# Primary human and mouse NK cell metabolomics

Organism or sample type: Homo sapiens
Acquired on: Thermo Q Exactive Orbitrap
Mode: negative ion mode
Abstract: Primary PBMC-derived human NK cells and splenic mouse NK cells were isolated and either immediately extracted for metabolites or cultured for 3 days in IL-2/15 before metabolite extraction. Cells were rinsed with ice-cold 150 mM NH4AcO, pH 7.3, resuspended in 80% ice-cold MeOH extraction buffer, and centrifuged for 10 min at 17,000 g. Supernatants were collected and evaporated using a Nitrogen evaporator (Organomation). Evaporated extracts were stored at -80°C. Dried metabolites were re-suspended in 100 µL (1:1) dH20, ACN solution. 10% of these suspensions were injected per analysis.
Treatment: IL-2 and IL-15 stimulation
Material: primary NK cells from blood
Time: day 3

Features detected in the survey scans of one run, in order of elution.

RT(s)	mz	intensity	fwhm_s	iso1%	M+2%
1519	228.159	8.7e3	211	-	-
1522	193.085	6.1e3	27	-	-
1525	122.031	6.4e3	74	-	-
1525	97.064	5.8e3	91	-	-
1529	166.047	2.6e4	80	-	-
1529	287.221	7.2e3	77	-	-
1529	223.132	6.6e3	60	-	-
1532	187.132	6.9e3	121	-	-
1532	316.138	5.9e3	27	-	-
1532	246.056	5.7e3	40	-	-
1535	145.050	2.0e4	43	-	-
1535	122.034	1.3e4	134	-	-
1535	202.071	8.0e3	161	-	-
1535	146.034	8.0e3	166	-	-
1535	152.045	7.0e3	119	-	-
1535	123.018	6.8e3	90	-	-
1535	211.060	6.7e3	36	-	-
1535	239.128	6.0e3	37	-	-
1539	95.012	5.9e3	103	-	-
1545	131.034	1.1e4	73	-	-
1545	139.038	7.3e3	20	-	-
1545	264.159	5.9e3	53	-	-
1552	207.101	6.2e3	36	-	-
1555	125.898	8.4e3	86	-	-
1558	208.041	5.7e3	47	-	-
1561	160.050	7.2e3	70	-	-
1561	134.971	6.1e3	33	-	-
1561	145.122	5.7e3	40	-	-
1561	119.023	5.5e3	13	-	-
1565	182.987	5.9e3	73	-	-
1568	145.049	1.6e4	126	-	-
1572	166.063	8.4e3	124	-	-
1572	230.985	7.2e3	248	-	-
1572	187.132	7.1e3	100	-	-
1572	140.034	6.9e3	86	-	-
1572	192.910	6.0e3	27	-	-
1572	155.044	5.1e3	37	-	-
1575	286.923	6.1e3	43	-	-
1578	431.959	7.1e3	23	-	-
1578	356.169	6.6e3	83	-	-
1585	311.112	5.6e3	30	-	-
1585	310.310	5.6e3	20	-	-
1588	239.128	5.7e3	37	-	-
1591	211.060	5.7e3	30	-	-
1595	373.979	6.6e3	67	-	-
1595	314.138	6.2e3	73	-	-
1598	166.045	3.2e4	238	-	-
1598	214.143	5.9e3	63	-	-
1605	145.050	1.5e4	56	-	-
1605	119.023	6.9e3	30	-	-
1605	182.028	6.7e3	40	-	-
1608	321.893	7.1e3	46	-	-
1608	201.112	6.7e3	76	-	-
1612	281.901	7.0e3	20	-	-
1612	158.891	6.5e3	26	-	-
1612	132.928	6.3e3	60	-	-
1615	167.052	2.1e4	23	-	-
1615	357.091	7.7e3	26	-	-
1618	137.059	5.7e3	46	-	-
1618	200.949	5.5e3	33	-	-
1618	419.184	5.0e3	16	-	-
1625	208.041	7.3e3	46	-	-
1631	167.106	5.4e3	33	-	-
1635	310.310	6.1e3	30	-	-
1635	207.101	5.9e3	20	-	-
1638	503.204	5.5e3	20	-	-
1641	211.107	6.9e3	80	-	-
1641	197.091	5.6e3	66	-	-
1651	211.059	5.3e3	20	-	-
1661	167.052	2.2e4	43	-	-
1665	117.065	5.0e3	20	-	-
1668	143.914	6.4e3	27	-	-
